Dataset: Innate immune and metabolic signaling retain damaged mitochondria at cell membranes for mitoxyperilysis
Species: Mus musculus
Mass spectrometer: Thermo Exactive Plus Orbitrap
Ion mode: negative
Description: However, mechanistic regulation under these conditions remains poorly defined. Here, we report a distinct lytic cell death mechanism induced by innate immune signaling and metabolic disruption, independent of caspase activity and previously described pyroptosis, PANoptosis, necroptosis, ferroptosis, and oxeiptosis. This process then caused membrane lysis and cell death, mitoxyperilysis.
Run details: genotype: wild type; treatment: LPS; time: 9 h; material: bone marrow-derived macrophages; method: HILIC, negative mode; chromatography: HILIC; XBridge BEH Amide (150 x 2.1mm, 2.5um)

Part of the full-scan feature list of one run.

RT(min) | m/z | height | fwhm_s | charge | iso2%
19.84 | 180.957 | 6.2e4 | 36 | - | -
19.84 | 197.970 | 4.6e4 | 56 | - | -
19.84 | 340.050 | 4.4e4 | 46 | - | -
19.84 | 276.929 | 4.2e4 | 24 | - | -
19.88 | 447.062 | 9.6e5 | 12 | 1 | 8
19.88 | 232.130 | 8.2e5 | 14 | - | -
19.88 | 314.133 | 4.0e5 | 17 | 1 | -
19.88 | 502.982 | 2.9e5 | 12 | - | -
19.88 | 526.959 | 9.8e4 | 12 | - | -
19.88 | 239.996 | 9.8e4 | 15 | - | -
19.88 | 783.248 | 6.2e4 | 14 | - | -
19.88 | 216.928 | 6.1e4 | 14 | - | -
19.92 | 481.000 | 7.0e5 | 15 | 1 | 46
19.92 | 524.964 | 2.1e5 | 12 | - | -
19.92 | 504.977 | 1.5e5 | 12 | - | -
19.92 | 240.994 | 7.5e4 | 15 | - | -
19.92 | 128.005 | 5.7e4 | 29 | - | -
19.92 | 352.006 | 5.6e4 | 46 | - | -
19.92 | 141.041 | 5.5e4 | 17 | - | -
19.92 | 484.992 | 5.5e4 | 15 | - | -
19.92 | 135.045 | 3.7e4 | 17 | - | -
19.96 | 428.068 | 7.6e5 | 22 | 1 | -
19.96 | 510.070 | 4.7e5 | 19 | - | -
19.96 | 302.147 | 2.6e5 | 12 | - | -
19.96 | 592.074 | 2.3e5 | 19 | 1 | -
19.96 | 204.988 | 2.0e5 | 22 | - | -
19.96 | 286.991 | 1.5e5 | 24 | - | -
19.96 | 674.080 | 1.2e5 | 19 | - | -
19.96 | 503.161 | 1.2e5 | 12 | - | -
19.96 | 324.129 | 1.1e5 | 12 | - | -
19.96 | 756.084 | 7.7e4 | 17 | - | -
19.96 | 258.047 | 6.7e4 | 24 | - | -
19.96 | 140.983 | 5.4e4 | 22 | - | -
19.96 | 728.225 | 3.8e4 | 12 | - | -
20.00 | 346.065 | 3.4e5 | 22 | 1 | -
20.00 | 324.083 | 3.0e5 | 29 | 1 | -
20.00 | 406.086 | 2.4e5 | 24 | - | -
20.00 | 328.942 | 1.2e5 | 41 | - | -
20.00 | 368.994 | 6.8e4 | 22 | - | -
20.00 | 197.093 | 5.9e4 | 32 | - | -
